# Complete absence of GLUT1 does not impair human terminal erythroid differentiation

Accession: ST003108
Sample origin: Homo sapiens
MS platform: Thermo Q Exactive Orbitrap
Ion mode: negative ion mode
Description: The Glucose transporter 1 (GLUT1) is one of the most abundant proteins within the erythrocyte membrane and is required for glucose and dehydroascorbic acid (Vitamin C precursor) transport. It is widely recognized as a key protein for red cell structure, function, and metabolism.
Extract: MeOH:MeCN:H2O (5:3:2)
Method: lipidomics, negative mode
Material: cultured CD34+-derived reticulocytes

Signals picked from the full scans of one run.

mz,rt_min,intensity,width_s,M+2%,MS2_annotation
306.076,0.22,3.2e7,4,-,
191.019,0.22,3.2e7,5,-,
302.052,0.22,1.6e7,3,-,C11H12NO9-
320.062,0.22,1.6e7,3,-,C11H14NO10-
346.056,0.22,4.5e6,4,-,
342.044,0.22,4.4e6,4,-,C11H13NNaO10-
218.103,0.22,4.3e6,4,-,pantothenic acid; C9H17NO5 [M-H]-
146.045,0.22,4.3e6,4,-,
264.952,0.22,4.2e6,3,-,2;3-bisphospho-D-glycerate; C3H8O10P2 [M-H]-
426.022,0.22,3.9e6,3,-,
286.934,0.22,2.8e6,4,-,
259.022,0.22,2.6e6,4,-,
338.989,0.22,1.6e6,5,-,
527.970,0.22,1.3e6,6,-,
166.974,0.22,1.1e6,6,-,
322.069,0.22,8.4e5,4,-,
360.971,0.22,7.3e5,7,-,
448.004,0.22,5.7e5,6,-,
237.091,0.24,2.1e8,5,-,
297.047,0.24,3.5e7,5,-,
215.032,0.24,3.3e7,4,32,
245.093,0.24,7.6e6,6,-,
311.024,0.24,5.3e6,4,43,
292.846,0.24,3.3e6,4,-,
290.849,0.24,2.6e6,4,-,
377.053,0.24,1.1e6,5,-,
234.869,0.24,1.1e6,4,-,
435.012,0.24,1.0e6,4,-,
161.045,0.24,7.6e5,5,-,
236.866,0.24,6.8e5,5,-,
127.050,0.24,3.1e5,4,-,
338.937,0.26,4.3e6,4,-,
256.934,0.26,3.6e6,4,-,
316.890,0.26,3.5e6,6,-,
340.934,0.26,2.8e6,4,-,
354.911,0.26,2.6e6,5,-,
258.931,0.26,2.2e6,4,-,
332.864,0.26,2.1e6,4,-,
330.867,0.26,2.0e6,4,-,
420.941,0.26,1.5e6,5,-,
203.020,0.26,1.3e6,6,-,
272.908,0.26,1.3e6,5,-,
181.071,0.26,1.3e6,5,-,
412.870,0.26,1.1e6,4,-,
414.867,0.26,1.1e6,4,-,
174.930,0.26,1.1e6,4,-,
239.077,0.26,1.0e6,6,-,
422.937,0.26,1.0e6,4,-,
274.905,0.26,9.4e5,5,-,
496.870,0.26,9.2e5,4,-,
459.057,0.26,9.0e5,6,-,
334.861,0.26,8.2e5,4,-,
250.861,0.26,7.5e5,4,-,
248.863,0.26,7.4e5,6,-,
145.998,0.26,6.9e5,4,-,
176.927,0.26,6.4e5,4,-,
450.986,0.26,6.4e5,4,-,
532.989,0.26,6.4e5,4,-,
517.015,0.26,6.4e5,4,-,
541.060,0.26,5.9e5,7,-,
200.054,0.26,4.2e5,6,-,
250.843,0.26,4.1e5,4,-,
319.095,0.28,1.8e7,5,4,
280.979,0.28,5.6e6,6,34,
362.982,0.28,5.5e6,6,33,
551.033,0.28,4.1e6,5,-,
378.956,0.28,3.5e6,5,-,
401.098,0.28,2.5e6,6,-,
198.975,0.28,2.3e6,5,-,
282.958,0.28,2.3e6,6,-,
444.985,0.28,2.3e6,5,38,
296.953,0.28,2.2e6,5,-,
483.101,0.28,2.2e6,5,-,
335.069,0.28,2.0e6,6,-,
436.914,0.28,1.6e6,5,-,
178.972,0.28,1.6e6,8,-,
356.908,0.28,1.5e6,5,-,
526.988,0.28,1.4e6,5,-,
565.104,0.28,1.2e6,5,-,
380.953,0.28,1.2e6,6,-,
258.913,0.28,1.2e6,7,-,
170.043,0.28,1.1e6,4,-,
227.065,0.28,1.0e6,6,-,
616.895,0.28,8.5e5,5,-,
274.887,0.28,8.0e5,6,-,
200.972,0.28,7.9e5,6,-,
298.950,0.28,7.7e5,6,-,
600.921,0.28,7.6e5,5,-,
534.891,0.28,7.6e5,5,-,
475.030,0.28,7.4e5,6,-,
200.954,0.28,7.0e5,6,-,
698.898,0.28,6.8e5,5,-,
356.891,0.28,6.6e5,5,-,
156.027,0.28,6.1e5,5,-,
536.889,0.28,6.0e5,5,-,
618.893,0.28,5.9e5,5,-,
438.894,0.28,5.5e5,5,-,
454.886,0.28,5.1e5,5,-,
682.924,0.28,5.0e5,5,-,
639.037,0.28,4.4e5,5,-,
132.945,0.28,3.9e5,7,-,
758.854,0.28,3.8e5,4,-,
528.985,0.28,3.7e5,5,-,
692.825,0.28,3.2e5,4,-,
684.922,0.28,3.2e5,5,-,
260.976,0.28,3.1e5,6,-,
372.864,0.28,3.0e5,7,-,
477.027,0.28,3.0e5,5,-,
559.031,0.28,2.8e5,4,-,
756.857,0.28,2.5e5,5,-,
573.008,0.28,2.4e5,5,-,
528.968,0.28,2.0e5,7,-,
470.859,0.28,1.9e5,5,-,
141.016,0.30,4.9e7,6,-,
305.023,0.30,1.8e7,5,-,
387.026,0.30,1.7e7,5,-,
223.020,0.30,1.0e7,5,-,
469.029,0.30,8.2e6,5,-,
403.000,0.30,6.7e6,5,6,
320.997,0.30,5.2e6,6,8,
485.003,0.30,4.5e6,5,-,
156.990,0.30,3.4e6,8,7,
567.006,0.30,3.1e6,5,9,
418.974,0.30,2.4e6,6,-,
460.959,0.30,2.4e6,5,-,
582.981,0.30,2.1e6,4,14,
500.977,0.30,2.1e6,5,16,
542.962,0.30,1.8e6,5,-,
298.932,0.30,1.7e6,6,-,
649.010,0.30,1.7e6,5,-,
558.936,0.30,1.6e6,5,44,
624.965,0.30,1.4e6,5,-,
238.994,0.30,1.4e6,6,-,
640.939,0.30,1.3e6,5,-,
394.930,0.30,1.3e6,6,-,
476.933,0.30,1.3e6,5,-,
664.984,0.30,1.3e6,4,-,
499.075,0.30,1.1e6,5,-,
380.935,0.30,1.1e6,6,-,
722.942,0.30,1.0e6,4,-,
364.961,0.30,9.9e5,5,-,
336.971,0.30,9.5e5,5,-,
462.956,0.30,9.1e5,5,-,
581.078,0.30,9.0e5,5,-,
327.096,0.30,9.0e5,5,-,
731.013,0.30,8.2e5,4,-,
598.954,0.30,7.8e5,4,-,
574.910,0.30,7.7e5,4,-,
417.072,0.30,7.4e5,5,-,
544.960,0.30,7.2e5,5,-,
746.985,0.30,7.2e5,7,-,
738.916,0.30,7.1e5,4,-,
656.913,0.30,6.7e5,4,-,
462.938,0.30,6.6e5,5,-,
680.958,0.30,6.3e5,4,-,
663.081,0.30,6.1e5,4,-,
396.927,0.30,5.9e5,5,-,
516.951,0.30,5.9e5,5,-,
608.991,0.30,5.8e5,5,-,
804.945,0.30,5.7e5,4,-,
434.948,0.30,5.2e5,5,-,
642.939,0.30,5.1e5,4,-,
492.907,0.30,4.8e5,5,-,
312.927,0.30,4.6e5,6,-,
724.942,0.30,4.6e5,4,-,
446.964,0.30,4.6e5,5,-,
314.906,0.30,4.5e5,6,-,
796.875,0.30,4.3e5,4,-,
820.920,0.30,4.3e5,4,-,
658.911,0.30,4.1e5,4,-,
396.909,0.30,4.1e5,5,-,
762.961,0.30,4.1e5,4,-,
324.890,0.30,4.0e5,8,-,
544.941,0.30,3.9e5,4,-,
788.972,0.30,3.8e5,4,-,
515.049,0.30,3.7e5,4,-,
552.863,0.30,3.6e5,5,-,
782.898,0.30,3.6e5,5,-,
740.915,0.30,3.5e5,4,-,
634.867,0.30,3.5e5,5,-,
478.912,0.30,3.5e5,5,-,
487.002,0.30,3.3e5,4,-,
813.016,0.30,3.3e5,4,-,
214.949,0.30,3.1e5,6,-,
494.903,0.30,2.9e5,5,-,
410.904,0.30,2.7e5,5,-,
690.995,0.30,2.7e5,4,-,
672.887,0.30,2.6e5,5,-,
406.893,0.30,2.5e5,9,-,
412.901,0.30,2.4e5,5,-,
314.924,0.30,2.3e5,4,-,
664.901,0.30,1.8e5,5,-,
194.946,0.30,1.8e5,7,-,
345.016,0.32,2.4e5,6,-,
360.990,0.32,2.2e5,4,-,
263.013,0.32,2.1e5,4,-,
442.993,0.32,1.9e5,4,-,
505.988,0.40,2.6e5,18,-,
158.974,0.40,3.7e5,15,-,
235.076,0.40,3.1e5,17,-,
